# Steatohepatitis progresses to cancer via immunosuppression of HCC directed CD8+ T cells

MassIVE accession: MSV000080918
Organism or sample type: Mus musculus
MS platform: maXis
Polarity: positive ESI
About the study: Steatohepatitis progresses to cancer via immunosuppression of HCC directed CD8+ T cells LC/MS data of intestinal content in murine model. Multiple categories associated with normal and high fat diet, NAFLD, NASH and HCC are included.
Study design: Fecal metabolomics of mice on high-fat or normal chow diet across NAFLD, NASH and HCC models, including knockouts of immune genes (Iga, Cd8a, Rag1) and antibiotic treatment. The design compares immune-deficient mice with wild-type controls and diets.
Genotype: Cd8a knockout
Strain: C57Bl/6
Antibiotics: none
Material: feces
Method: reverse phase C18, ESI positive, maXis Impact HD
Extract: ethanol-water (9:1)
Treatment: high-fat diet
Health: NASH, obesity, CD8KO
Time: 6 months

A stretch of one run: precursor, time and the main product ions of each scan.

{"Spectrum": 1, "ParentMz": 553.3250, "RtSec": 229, "data": [[86.0945,25],[120.0813,37],[129.1045,26],[183.1516,16],[217.1356,36],[229.1579,25],[245.1285,17],[256.1712,50],[257.1998,15],[425.7444,100],[426.2478,51],[521.3516,21],[536.2787,27],[551.3225,36]]}

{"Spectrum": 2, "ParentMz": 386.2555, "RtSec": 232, "data": [[167.1097,77],[213.0714,82],[229.1631,52],[261.1853,44],[281.1013,89],[299.1121,79],[302.1592,100],[335.1818,53],[353.2062,43],[353.2451,41],[367.2081,40],[369.2383,41],[371.2560,44],[384.2904,41]]}

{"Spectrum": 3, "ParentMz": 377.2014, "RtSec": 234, "data": [[133.0992,31],[155.0714,44],[163.1122,34],[173.0799,36],[179.1476,43],[189.1148,43],[227.1291,26],[277.1295,40],[277.2203,100],[295.2206,65],[359.2111,31],[363.1638,44],[375.1985,32],[375.2344,46]]}

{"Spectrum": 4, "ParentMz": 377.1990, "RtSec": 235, "data": [[99.0808,33],[151.1126,28],[161.1344,34],[165.1272,25],[181.1031,27],[227.1302,44],[241.1954,37],[259.1178,32],[277.1305,38],[277.2189,100],[295.2251,96],[375.2073,60],[375.2474,29],[377.2007,32]]}

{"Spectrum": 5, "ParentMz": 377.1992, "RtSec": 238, "data": [[109.0994,27],[135.0842,14],[171.1027,19],[179.1443,43],[189.1145,26],[209.1227,18],[277.2186,100],[278.2217,26],[295.2280,31],[296.2368,27],[297.2200,17],[359.1932,15],[375.1758,29],[375.2087,47]]}

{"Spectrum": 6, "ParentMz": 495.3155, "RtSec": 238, "data": [[86.0959,5],[116.0728,9],[124.9991,5],[175.1160,5],[184.0735,33],[184.1348,12],[213.1238,100],[214.1259,12],[283.1986,6],[312.1939,12],[480.2829,6],[492.2658,7],[493.2878,10],[495.3158,8]]}

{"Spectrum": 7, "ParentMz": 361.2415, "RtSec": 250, "data": [[119.0841,28],[155.1098,19],[167.1071,17],[174.1463,23],[175.1595,17],[183.1195,17],[246.1725,19],[265.1676,20],[268.1931,20],[325.1654,19],[327.2105,18],[359.1799,28],[359.2535,21],[361.2431,100]]}

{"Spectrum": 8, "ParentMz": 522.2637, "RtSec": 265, "data": [[86.0952,43],[104.0514,100],[117.0684,57],[121.1040,60],[130.0698,47],[159.0969,49],[226.1148,43],[276.1013,42],[407.2965,44],[435.2710,58],[498.5005,41],[507.5064,53],[519.3237,63],[520.3116,41]]}

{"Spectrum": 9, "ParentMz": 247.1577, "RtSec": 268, "data": [[134.0469,22],[155.0786,15],[155.1036,32],[173.0897,9],[173.1176,9],[182.0521,100],[194.0503,10],[203.1446,76],[204.1523,13],[209.1227,10],[213.1516,12],[231.1311,14],[231.1595,13],[232.1482,9]]}

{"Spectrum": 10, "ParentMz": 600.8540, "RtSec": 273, "data": [[86.0928,16],[147.1146,20],[157.1373,14],[187.0748,23],[229.1223,15],[244.0944,26],[315.1291,14],[547.3283,14],[597.3281,22],[598.3416,19],[598.3743,15],[599.3121,26],[599.3509,28],[600.8553,100]]}

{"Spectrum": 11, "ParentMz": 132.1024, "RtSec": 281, "data": [[82.0290,3],[86.0949,100],[93.0073,4],[105.0723,3],[112.0280,5],[116.0704,4],[122.0241,5],[132.1042,98]]}

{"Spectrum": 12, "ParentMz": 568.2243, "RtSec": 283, "data": [[373.2781,6],[393.2117,22],[411.2238,40],[412.2265,7],[429.2314,30],[430.2480,7],[447.2420,21],[448.2504,7],[527.1969,66],[528.1948,6],[545.2102,100],[546.2116,23],[547.2110,5],[565.3669,10]]}

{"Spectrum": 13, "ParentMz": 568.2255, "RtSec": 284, "data": [[355.2695,7],[393.2098,20],[411.2222,47],[412.2255,13],[429.2318,48],[430.2325,10],[447.2401,25],[465.2483,8],[509.1862,8],[527.1998,85],[528.2083,15],[545.2100,100],[546.2123,12],[547.2058,11]]}

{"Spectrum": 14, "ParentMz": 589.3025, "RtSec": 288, "data": [[299.1424,16],[301.1586,10],[343.1661,13],[344.1780,15],[346.1945,17],[348.2094,19],[406.2190,18],[462.2053,11],[463.2080,15],[464.2149,41],[465.2246,40],[466.2317,28],[587.2897,41],[589.2973,100]]}

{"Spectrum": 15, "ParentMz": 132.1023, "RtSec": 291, "data": [[86.0951,73],[132.1018,100]]}

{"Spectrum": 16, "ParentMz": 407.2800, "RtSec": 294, "data": [[95.0833,19],[135.1160,21],[203.1049,23],[323.2363,33],[335.2378,22],[351.2297,40],[353.2483,58],[369.2442,41],[371.2589,100],[372.2583,23],[387.2531,64],[389.2694,54],[405.2267,20],[405.2617,89]]}

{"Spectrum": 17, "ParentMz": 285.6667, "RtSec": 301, "data": [[159.1258,12],[206.1150,30],[215.1217,36],[224.1261,100],[233.1298,48],[236.1321,14],[242.1389,58],[245.1365,23],[251.1443,32],[260.1476,25],[263.1528,20],[269.1060,13],[272.1551,57],[283.1568,12]]}

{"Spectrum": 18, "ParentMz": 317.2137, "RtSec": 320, "data": [[95.0854,22],[110.1074,29],[128.0623,24],[159.1140,21],[171.1205,23],[189.1302,37],[193.1232,20],[214.1717,22],[227.1492,21],[253.1975,24],[271.2045,30],[273.2247,20],[299.1975,24],[317.2109,100]]}

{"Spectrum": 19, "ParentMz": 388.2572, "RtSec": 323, "data": [[125.0958,38],[145.1005,39],[159.1176,74],[161.1349,77],[247.1729,37],[275.2018,77],[293.2128,58],[335.2357,37],[353.2457,55],[355.2600,97],[371.2250,100],[371.2599,96],[373.2640,46],[386.2440,32]]}

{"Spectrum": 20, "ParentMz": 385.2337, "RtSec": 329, "data": [[185.1347,11],[191.1063,11],[235.1628,12],[301.2150,20],[302.2221,9],[319.2218,10],[322.2766,13],[351.2267,9],[353.2556,13],[367.2253,14],[367.2490,9],[371.2223,10],[383.2831,12],[385.2380,100]]}

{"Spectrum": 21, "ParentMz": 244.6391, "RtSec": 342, "data": [[147.1199,11],[181.0910,7],[192.0949,7],[197.1141,12],[201.1468,9],[211.1164,10],[212.1469,7],[214.9410,9],[224.1253,42],[225.1288,13],[232.1232,8],[233.1320,57],[242.1370,100],[243.1154,8]]}

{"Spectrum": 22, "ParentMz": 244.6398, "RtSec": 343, "data": [[113.9952,8],[131.0865,9],[133.1000,8],[147.1189,11],[164.0687,9],[170.0780,13],[177.0857,18],[181.1068,8],[202.0697,17],[215.1226,31],[224.1255,41],[233.1324,55],[237.1074,12],[242.1368,100]]}

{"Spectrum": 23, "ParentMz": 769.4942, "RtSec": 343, "data": [[157.1019,8],[173.1000,7],[180.1026,8],[279.2312,13],[280.2418,7],[355.2636,100],[356.2671,22],[357.2766,8],[373.2762,60],[374.2780,25],[391.2818,8],[766.4641,7],[767.4286,8],[769.4877,8]]}

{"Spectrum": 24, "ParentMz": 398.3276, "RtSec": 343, "data": [[180.0712,7],[215.1447,6],[240.1946,7],[257.2154,9],[283.2017,7],[321.2492,6],[322.2762,11],[357.2883,5],[361.2513,6],[380.2042,5],[383.2932,12],[396.2136,9],[396.2510,7],[398.3278,100]]}

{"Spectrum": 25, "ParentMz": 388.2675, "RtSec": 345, "data": [[85.0302,17],[121.0999,24],[172.1317,25],[190.1412,34],[259.1759,18],[333.2289,22],[354.2546,22],[355.2628,100],[369.2512,25],[370.2630,59],[371.2559,24],[373.2761,36],[386.2910,25],[388.2722,35]]}

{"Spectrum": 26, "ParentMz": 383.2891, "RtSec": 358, "data": [[99.0795,11],[109.1018,7],[126.1282,15],[140.1432,13],[141.1393,7],[169.1251,11],[205.0736,8],[217.1595,9],[238.1450,7],[321.2376,7],[322.2725,13],[369.2285,8],[381.2058,12],[383.2895,100]]}

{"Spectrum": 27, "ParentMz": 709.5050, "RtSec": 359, "data": [[187.1431,7],[195.1406,7],[271.2078,9],[279.2334,8],[291.2004,7],[339.2702,10],[356.2914,16],[357.2812,100],[358.2818,36],[373.2689,9],[375.2897,67],[376.2881,15],[392.3130,21],[707.4022,9]]}

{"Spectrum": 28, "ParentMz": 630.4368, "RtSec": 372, "data": [[117.0908,25],[131.0706,100],[189.1145,28],[247.1534,27],[261.1488,19],[277.2182,20],[315.1908,22],[345.7024,19],[613.3669,27],[613.4081,20],[614.4153,20],[627.3662,42],[627.4178,24],[628.3218,68]]}

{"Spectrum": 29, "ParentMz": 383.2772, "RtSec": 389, "data": [[113.0721,6],[117.0564,5],[121.0655,14],[133.1032,6],[139.1255,5],[159.1214,8],[165.1316,5],[186.1467,8],[217.1484,5],[251.0474,7],[363.2466,8],[367.2917,10],[381.2677,22],[383.2753,100]]}

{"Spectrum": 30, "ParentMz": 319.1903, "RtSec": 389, "data": [[95.0478,45],[119.0882,92],[133.1051,47],[170.1198,89],[215.1209,48],[232.1247,64],[275.2031,51],[282.2908,86],[299.2108,82],[300.2046,51],[300.2928,59],[301.2137,80],[302.1546,64],[317.2135,100]]}

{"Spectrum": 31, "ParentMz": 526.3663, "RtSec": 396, "data": [[95.0792,8],[135.1164,8],[142.0269,100],[159.1167,8],[239.1642,8],[283.2395,9],[303.2332,10],[367.3376,10],[385.3000,9],[385.3512,14],[505.3540,10],[523.2942,10],[523.3370,9],[524.3364,12]]}

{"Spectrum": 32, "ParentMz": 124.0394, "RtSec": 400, "data": [[84.9583,12],[124.0391,100]]}

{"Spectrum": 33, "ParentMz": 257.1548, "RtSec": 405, "data": [[135.1191,14],[143.0571,14],[151.0697,17],[178.0939,15],[217.0763,20],[225.1333,100],[233.1282,24],[234.1406,77],[237.1458,35],[238.1448,15],[239.1591,17],[243.1418,18],[246.1488,59],[255.1458,15]]}

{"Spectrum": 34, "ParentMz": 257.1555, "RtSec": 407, "data": [[109.1022,25],[119.0841,19],[170.0783,19],[171.0809,16],[198.1101,16],[207.1180,18],[216.1313,22],[221.2689,14],[225.1326,72],[234.1393,100],[237.1421,26],[243.1444,16],[246.1457,81],[255.1586,25]]}

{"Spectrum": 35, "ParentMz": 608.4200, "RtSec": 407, "data": [[261.1887,10],[357.2805,100],[358.2833,38],[395.2269,16],[413.2384,39],[431.2481,50],[432.2509,16],[447.2470,9],[449.2596,62],[450.2629,10],[467.2722,26],[599.4142,18],[599.9193,7],[608.4243,86]]}

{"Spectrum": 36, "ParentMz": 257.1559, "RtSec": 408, "data": [[81.0680,16],[107.0864,22],[119.0874,17],[178.0966,18],[184.0912,27],[204.1096,14],[216.1312,20],[217.0770,15],[225.1339,100],[234.1392,86],[237.1434,50],[243.1486,20],[246.1459,54],[255.1578,15]]}

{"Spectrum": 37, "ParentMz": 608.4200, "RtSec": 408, "data": [[161.1343,8],[357.2809,100],[358.2865,25],[395.2266,17],[413.2369,21],[431.2458,35],[432.2539,7],[449.2583,51],[450.2675,9],[467.2688,17],[468.2705,11],[599.4146,13],[599.9173,14],[608.4183,83]]}

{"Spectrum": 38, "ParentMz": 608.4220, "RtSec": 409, "data": [[321.2612,7],[357.2799,97],[358.2826,35],[359.2870,9],[395.2283,11],[413.2363,36],[414.2388,10],[431.2483,39],[432.2506,11],[447.2264,7],[449.2561,38],[450.2669,19],[467.2698,19],[608.4238,100]]}

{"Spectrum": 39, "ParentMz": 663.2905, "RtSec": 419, "data": [[155.0097,9],[188.0956,10],[234.9774,8],[247.0555,8],[299.1981,5],[309.0170,10],[337.2758,100],[338.2787,35],[580.2936,9],[628.3353,6],[660.3762,7],[661.3944,7],[661.4518,8],[663.2849,12]]}

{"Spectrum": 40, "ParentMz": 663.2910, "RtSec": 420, "data": [[155.0114,12],[188.0912,5],[229.0460,8],[234.9807,6],[247.0573,9],[309.0163,5],[337.2740,100],[338.2787,26],[339.2901,6],[361.2780,9],[491.2722,4],[580.3021,4],[628.3219,5],[645.2741,14]]}

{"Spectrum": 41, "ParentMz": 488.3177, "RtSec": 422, "data": [[123.1185,7],[171.1196,6],[184.0760,13],[187.0790,6],[249.1418,7],[249.1836,8],[279.1588,6],[281.1695,7],[282.1034,6],[325.2733,5],[341.2478,5],[386.2321,7],[469.3321,7],[488.3152,100]]}

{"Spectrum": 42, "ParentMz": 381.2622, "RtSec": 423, "data": [[79.0530,10],[84.0696,8],[123.1192,13],[163.1141,10],[177.1731,7],[228.9898,8],[274.1708,7],[329.2169,8],[333.2149,9],[345.2408,8],[362.2107,8],[363.2439,20],[379.2395,14],[381.2622,100]]}

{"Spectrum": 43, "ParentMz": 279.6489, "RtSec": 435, "data": [[93.0703,32],[95.0848,43],[112.9911,51],[134.1058,32],[136.9298,70],[184.0751,100],[192.9653,34],[198.9675,58],[240.1065,31],[244.9498,37],[250.1132,31],[257.0367,33],[258.1285,31],[259.1299,31]]}

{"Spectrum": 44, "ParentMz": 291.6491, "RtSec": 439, "data": [[105.1093,36],[125.0003,43],[154.9410,44],[163.0184,34],[175.1162,34],[182.9562,35],[184.0700,45],[198.9690,100],[216.9812,38],[240.0967,55],[243.1573,42],[259.1455,40],[282.1660,32],[283.1487,57]]}

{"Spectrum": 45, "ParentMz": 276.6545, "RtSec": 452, "data": [[95.0842,100],[136.9276,62],[139.0368,43],[149.0180,41],[154.9507,46],[155.0609,45],[180.9601,39],[183.0003,46],[184.0559,63],[189.9259,46],[219.0573,43],[240.1021,68],[267.8921,39],[275.1499,46]]}

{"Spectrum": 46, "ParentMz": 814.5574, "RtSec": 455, "data": [[104.1063,11],[146.9835,3],[184.0738,16],[185.0766,1],[313.2739,6],[459.2503,30],[460.2528,9],[461.2528,1],[496.3436,2],[518.3216,100],[519.3246,27],[520.3229,4],[544.3398,1],[545.3550,2]]}

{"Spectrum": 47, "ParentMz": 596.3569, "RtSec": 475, "data": [[122.0601,16],[158.0816,31],[176.0936,28],[180.1043,26],[220.0397,18],[301.1572,100],[302.1570,23],[535.2798,22],[536.2870,14],[542.3237,38],[543.3253,13],[593.3319,17],[594.3577,54],[596.3547,50]]}

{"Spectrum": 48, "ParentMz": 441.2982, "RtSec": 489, "data": [[84.0793,3],[96.0912,3],[123.1191,2],[189.1323,2],[241.1131,2],[299.2549,3],[313.2788,3],[331.1754,2],[339.2244,2],[367.9814,3],[395.1691,2],[438.3021,4],[439.2974,7],[441.2986,100]]}

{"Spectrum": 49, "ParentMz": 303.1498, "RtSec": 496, "data": [[88.0377,90],[106.0491,15],[136.9315,100],[154.9460,21],[172.9517,23],[190.9662,40],[192.9615,19],[210.9685,26],[213.9784,23],[228.9841,22],[246.9933,34],[283.1685,28],[286.0191,16],[292.1393,45]]}

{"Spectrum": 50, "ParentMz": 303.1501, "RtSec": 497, "data": [[88.0377,100],[118.9199,12],[136.9326,35],[154.9443,40],[172.9525,30],[190.9627,15],[192.9549,16],[210.9707,21],[240.1026,25],[246.9916,27],[254.1557,13],[270.9095,12],[282.7782,12],[291.8630,12]]}

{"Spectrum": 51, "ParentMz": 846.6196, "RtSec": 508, "data": [[104.1066,9],[146.9825,4],[341.3058,5],[342.3068,1],[443.2534,1],[487.2795,39],[488.2869,9],[489.2855,2],[546.3537,100],[547.3555,29],[548.3600,5],[808.0010,2]]}

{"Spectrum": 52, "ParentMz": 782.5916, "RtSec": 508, "data": [[155.0127,1],[184.0744,7],[310.3085,3],[341.3073,50],[342.3101,11],[421.2788,3],[464.3147,8],[465.3127,4],[480.2617,1],[482.3243,100],[483.3301,24],[484.3333,3],[524.3669,5],[779.5281,2]]}

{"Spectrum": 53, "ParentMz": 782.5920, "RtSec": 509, "data": [[184.0764,9],[216.0680,4],[310.3119,4],[341.3066,54],[342.3136,13],[421.2740,4],[464.3162,9],[465.3229,4],[466.3197,3],[482.3232,100],[483.3286,25],[484.3317,6],[524.3711,6],[779.4440,3]]}

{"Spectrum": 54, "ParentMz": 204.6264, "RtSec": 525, "data": [[97.0959,11],[122.1065,7],[131.0006,37],[135.1157,9],[137.1334,14],[149.0131,95],[149.1315,14],[165.1668,9],[167.0234,52],[168.0337,10],[184.1185,13],[186.1070,11],[193.1177,100],[202.1201,17]]}

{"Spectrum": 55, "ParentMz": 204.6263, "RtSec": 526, "data": [[83.0889,6],[97.1003,7],[99.0764,4],[123.1149,7],[131.0013,48],[135.1226,5],[149.0151,46],[149.1039,4],[167.0201,21],[184.1178,5],[185.0024,5],[186.9940,5],[193.1170,100],[202.1234,6]]}

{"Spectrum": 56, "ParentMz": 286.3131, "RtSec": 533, "data": [[81.0686,4],[83.0836,6],[104.1054,6],[116.0787,5],[121.1005,5],[167.1452,9],[192.9338,4],[201.1664,4],[228.9863,9],[259.1908,13],[281.8987,5],[284.2950,4],[284.3254,11],[286.3139,100]]}

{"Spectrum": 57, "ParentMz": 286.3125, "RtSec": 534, "data": [[81.0671,10],[85.1001,21],[126.0329,12],[170.1022,9],[172.0061,12],[179.1183,12],[181.1393,10],[197.1335,8],[220.9418,9],[240.7787,9],[257.2533,25],[259.1938,10],[274.1701,10],[286.3134,100]]}

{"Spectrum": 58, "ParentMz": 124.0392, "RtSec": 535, "data": [[80.0483,7],[124.0399,100]]}

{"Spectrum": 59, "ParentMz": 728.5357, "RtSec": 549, "data": [[131.0025,1],[206.1257,1],[319.1954,2],[337.2072,7],[338.2105,2],[374.2596,35],[374.7614,14],[375.2618,5],[377.2671,100],[378.2710,18],[379.2738,2],[551.3981,20],[551.8987,14],[552.4005,6]]}

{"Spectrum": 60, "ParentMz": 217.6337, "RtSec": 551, "data": [[81.0689,9],[95.0846,26],[109.0984,7],[112.9905,13],[119.0852,8],[123.1152,7],[131.0015,60],[137.1346,8],[149.0115,50],[167.0246,28],[197.1206,100],[198.1196,8],[206.1261,87],[208.1201,13]]}

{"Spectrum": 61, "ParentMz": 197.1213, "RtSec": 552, "data": [[79.0513,8],[109.1034,15],[112.9952,11],[123.1161,26],[131.0009,64],[133.1035,17],[137.1295,13],[147.1271,9],[149.0144,51],[150.0081,7],[161.1402,8],[163.1453,20],[167.0250,43],[197.1212,100]]}

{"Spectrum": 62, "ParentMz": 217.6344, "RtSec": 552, "data": [[79.0550,9],[81.0671,13],[119.0036,8],[123.1131,9],[131.0034,39],[133.1004,6],[149.0136,47],[163.1476,7],[167.0224,26],[167.1499,5],[197.1222,100],[197.1567,6],[198.1263,7],[206.1252,56]]}

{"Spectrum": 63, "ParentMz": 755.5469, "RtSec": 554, "data": [[184.0747,67],[263.2395,4],[337.2680,5],[339.2177,5],[339.2927,5],[377.2669,47],[378.2695,10],[398.2522,4],[399.2720,9],[401.2647,100],[402.2663,26],[734.5110,11],[752.5514,5],[753.5460,5]]}

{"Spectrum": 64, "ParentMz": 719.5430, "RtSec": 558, "data": [[184.0742,19],[337.2074,2],[365.2670,24],[366.2676,3],[367.2831,4],[368.2616,10],[374.2612,10],[374.7623,3],[377.2671,100],[378.2698,23],[545.8870,4],[546.4012,3],[551.9012,2],[716.4509,2]]}

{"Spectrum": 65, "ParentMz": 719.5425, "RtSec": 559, "data": [[184.0744,24],[197.1234,3],[216.0955,3],[229.1479,3],[304.1585,2],[336.2739,3],[365.2683,24],[366.2725,8],[367.2778,5],[377.2666,100],[378.2698,21],[379.2751,5],[545.8976,3],[717.4790,5]]}

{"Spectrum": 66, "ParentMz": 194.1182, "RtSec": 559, "data": [[95.0871,9],[135.0427,23],[168.1452,6],[194.1202,100]]}

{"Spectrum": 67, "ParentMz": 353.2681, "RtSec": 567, "data": [[81.0095,9],[119.0885,7],[140.9876,9],[157.0151,8],[161.0950,7],[184.0733,13],[243.0497,7],[315.2975,7],[321.7439,9],[331.2272,11],[343.2339,9],[350.7699,8],[351.2650,7],[353.2657,100]]}

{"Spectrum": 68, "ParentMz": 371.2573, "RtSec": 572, "data": [[109.1013,4],[112.0267,6],[223.0482,3],[259.1283,3],[295.1979,5],[311.2975,18],[312.3003,6],[313.2055,4],[331.2130,11],[350.2601,55],[350.7654,14],[351.2664,7],[369.3202,4],[371.2570,100]]}

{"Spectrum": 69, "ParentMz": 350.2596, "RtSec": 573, "data": [[85.1005,9],[112.0278,5],[149.0136,8],[223.0506,23],[239.2384,41],[240.2381,5],[295.1961,5],[313.2010,11],[313.2749,54],[314.2773,12],[331.2178,20],[331.2849,28],[332.2937,8],[350.2578,100]]}

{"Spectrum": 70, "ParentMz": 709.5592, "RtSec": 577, "data": [[184.0751,3],[353.2675,100],[354.2713,23],[355.2719,3],[363.2677,3],[377.2682,2],[378.2707,1],[379.2830,88],[380.2869,18],[381.2906,2],[528.4017,1],[707.4438,1]]}

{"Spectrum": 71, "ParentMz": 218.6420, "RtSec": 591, "data": [[81.0678,7],[84.0882,3],[97.1010,3],[131.0030,16],[149.0135,20],[167.0235,9],[198.1290,3],[198.2515,3],[203.9894,4],[207.1349,100],[207.2466,4],[208.1401,4],[216.1367,7],[217.1085,19]]}

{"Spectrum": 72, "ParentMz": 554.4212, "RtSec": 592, "data": [[131.0010,4],[159.1015,6],[244.1528,14],[321.2141,7],[339.2222,23],[339.2925,5],[340.2283,4],[357.2339,6],[376.2750,100],[376.7764,51],[377.2771,9],[395.2486,5],[413.2628,3],[554.4196,18]]}

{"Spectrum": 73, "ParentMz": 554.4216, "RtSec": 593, "data": [[131.0016,3],[159.1023,10],[198.1281,4],[223.0492,4],[244.1554,18],[321.2102,7],[339.2218,25],[339.2902,4],[357.2346,10],[376.2751,100],[376.7762,47],[377.2776,11],[395.2481,4],[554.4197,22]]}

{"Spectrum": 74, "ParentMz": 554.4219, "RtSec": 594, "data": [[131.0023,4],[159.1019,10],[207.1354,4],[223.0539,4],[244.1533,19],[321.2122,7],[339.2246,26],[339.2892,3],[340.2227,5],[357.2333,10],[376.2754,100],[376.7764,50],[377.2760,11],[554.4191,20]]}

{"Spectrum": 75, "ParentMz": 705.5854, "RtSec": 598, "data": [[86.0975,3],[125.0019,3],[184.0739,100],[185.0785,10],[345.2420,5],[349.2741,23],[350.2738,9],[350.3037,17],[351.2980,3],[379.2851,16],[380.2887,3],[577.5140,2],[703.5779,26],[705.5854,15]]}

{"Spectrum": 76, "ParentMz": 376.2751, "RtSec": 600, "data": [[81.0681,4],[95.0842,6],[121.1032,4],[149.0168,4],[244.1539,8],[247.2445,10],[265.2553,22],[266.2574,7],[283.2679,6],[339.2207,11],[339.2906,23],[340.2928,7],[357.3020,21],[376.2763,100]]}

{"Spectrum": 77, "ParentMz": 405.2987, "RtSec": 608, "data": [[89.0583,7],[90.0536,6],[95.0838,5],[109.1034,8],[184.0721,11],[193.1253,7],[264.2697,16],[284.7402,8],[299.2392,7],[353.2003,12],[361.3268,6],[403.1914,7],[403.2706,5],[405.2987,100]]}

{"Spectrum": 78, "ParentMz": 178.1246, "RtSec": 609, "data": [[86.9727,5],[98.9849,7],[137.9616,8],[160.0728,6],[178.1257,100]]}

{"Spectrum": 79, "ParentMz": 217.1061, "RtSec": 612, "data": [[147.0820,10],[158.0277,9],[195.1315,8],[195.8108,5],[200.8189,12],[204.1363,10],[205.1425,14],[217.1058,100]]}

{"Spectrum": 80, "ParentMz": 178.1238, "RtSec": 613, "data": [[95.0897,10],[112.9937,12],[119.0455,10],[120.0505,8],[149.0179,9],[152.0329,8],[164.0341,6],[178.1254,100]]}

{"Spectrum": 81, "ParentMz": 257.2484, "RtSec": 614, "data": [[85.0991,18],[97.0641,6],[102.0625,7],[154.1327,6],[157.1013,7],[167.0269,8],[191.1764,7],[201.1905,8],[228.0849,7],[237.2339,8],[239.1492,11],[241.1793,7],[255.7403,6],[257.2519,100]]}

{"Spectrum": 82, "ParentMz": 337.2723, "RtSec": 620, "data": [[81.0660,8],[95.0862,6],[109.0998,6],[121.1019,6],[123.1174,7],[179.1787,15],[252.2065,7],[265.1957,8],[296.7957,6],[312.7084,8],[313.2023,10],[317.2829,11],[335.3110,7],[337.2729,100]]}

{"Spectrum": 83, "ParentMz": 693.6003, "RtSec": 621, "data": [[351.2296,2],[351.2879,100],[352.2910,24],[353.2957,2],[363.2878,4],[365.3041,68],[366.3071,15],[367.3129,1],[691.5093,1]]}

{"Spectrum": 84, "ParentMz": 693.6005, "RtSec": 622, "data": [[351.2885,100],[352.2927,25],[353.2950,2],[363.2880,13],[364.2915,4],[365.3039,46],[366.3064,10],[367.3096,1],[691.4957,1],[691.5571,1]]}

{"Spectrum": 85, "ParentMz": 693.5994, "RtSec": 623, "data": [[351.2882,100],[352.2918,22],[353.2941,2],[363.2890,18],[364.2927,3],[365.3035,29],[366.3068,7],[691.5153,2]]}

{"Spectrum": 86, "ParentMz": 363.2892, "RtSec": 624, "data": [[85.1001,1],[89.0610,1],[99.0444,1],[105.0428,1],[109.1014,1],[121.1010,1],[165.1141,1],[181.1218,1],[202.1284,1],[297.6874,1],[346.2841,1],[361.2857,1],[361.3640,1],[363.2889,100]]}

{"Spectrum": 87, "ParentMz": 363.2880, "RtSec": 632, "data": [[83.0808,1],[109.1060,1],[191.1568,1],[233.8737,1],[242.7591,1],[260.8067,1],[268.2757,1],[298.7664,1],[299.1171,1],[311.1928,1],[339.2216,1],[347.3093,1],[360.2881,1],[363.2878,100]]}

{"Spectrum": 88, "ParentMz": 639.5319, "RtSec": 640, "data": [[118.0902,4],[209.1025,3],[234.1621,3],[239.1160,2],[308.1629,2],[339.1875,3],[390.4007,2],[636.2604,3],[636.4245,3],[636.5160,5],[637.4444,9],[637.5102,10],[637.6731,3],[639.5331,100]]}

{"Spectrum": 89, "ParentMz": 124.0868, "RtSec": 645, "data": [[78.0327,4],[124.0867,100]]}

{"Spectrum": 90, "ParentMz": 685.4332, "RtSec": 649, "data": [[86.0937,4],[143.1183,3],[295.2305,5],[313.2766,8],[331.2862,4],[391.2353,3],[552.3250,4],[664.4594,3],[665.4727,5],[682.4780,4],[682.5489,6],[683.4941,3],[683.5388,4],[685.4383,100]]}

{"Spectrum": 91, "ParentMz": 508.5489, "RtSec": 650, "data": [[104.1049,4],[135.1123,2],[227.1461,3],[233.1603,3],[256.2650,6],[284.2941,9],[321.2841,3],[339.2885,4],[447.3535,3],[473.3601,4],[475.3795,3],[494.5891,3],[506.3519,3],[508.5468,100]]}
